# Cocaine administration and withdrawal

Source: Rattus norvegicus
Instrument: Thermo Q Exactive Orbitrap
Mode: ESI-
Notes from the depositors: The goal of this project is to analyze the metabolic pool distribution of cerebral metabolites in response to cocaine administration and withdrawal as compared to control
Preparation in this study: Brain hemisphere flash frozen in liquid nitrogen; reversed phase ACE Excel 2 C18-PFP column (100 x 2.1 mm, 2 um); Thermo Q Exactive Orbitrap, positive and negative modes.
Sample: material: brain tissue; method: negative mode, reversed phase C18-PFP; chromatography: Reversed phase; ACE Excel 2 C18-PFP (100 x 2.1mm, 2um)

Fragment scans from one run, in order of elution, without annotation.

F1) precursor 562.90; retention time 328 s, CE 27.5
282.42 30
283.62 43
297.19 100
303.31 11
315.61 8
325.37 80
363.65 10
401.61 14
417.06 12
427.89 32
428.51 27
430.35 71
431.23 18
475.38 7
477.49 14
506.43 32
507.27 22
517.56 13
519.44 34
532.56 15
533.44 15
545.62 15

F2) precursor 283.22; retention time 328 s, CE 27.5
112.25 7
184.45 3
241.04 5
246.02 3
262.29 3
264.24 100
265.35 17
283.24 10

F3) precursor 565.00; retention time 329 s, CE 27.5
281.19 100
282.26 11

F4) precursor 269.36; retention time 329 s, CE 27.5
251.27 40
252.28 2
269.27 100

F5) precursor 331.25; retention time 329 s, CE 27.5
233.26 5
287.20 44
288.19 4
313.23 100
314.29 21
331.24 4

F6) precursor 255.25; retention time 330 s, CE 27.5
110.97 1
210.88 1
226.05 1
237.15 9
240.28 1
255.18 100

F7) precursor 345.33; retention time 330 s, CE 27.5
313.29 100
314.30 18
331.25 3

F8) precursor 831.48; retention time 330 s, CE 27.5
241.07 17
253.17 50
254.25 6
279.28 24
280.21 4
297.13 19
389.21 60
390.23 12
407.21 5
415.28 10
551.25 100
552.33 19
569.31 25
570.43 8
577.35 31
578.36 7
699.63 42
700.66 4
741.63 46

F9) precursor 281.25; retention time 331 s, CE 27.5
96.95 4
237.15 4
262.21 4
263.24 100
264.15 12
281.34 39

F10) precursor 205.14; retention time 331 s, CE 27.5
189.13 5
190.16 1
205.10 100

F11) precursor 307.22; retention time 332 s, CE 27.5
287.24 4
288.34 4
289.24 100
290.33 17

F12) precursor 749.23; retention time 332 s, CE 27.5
259.27 13
262.20 9
281.44 9
303.20 100
304.19 33
321.74 14
405.11 8
444.38 9
462.37 35
463.35 8
465.42 21
546.16 7
602.51 33
628.66 15
657.03 13
673.35 7
675.68 8
690.53 14
730.29 12
731.57 21
734.50 14
749.52 9
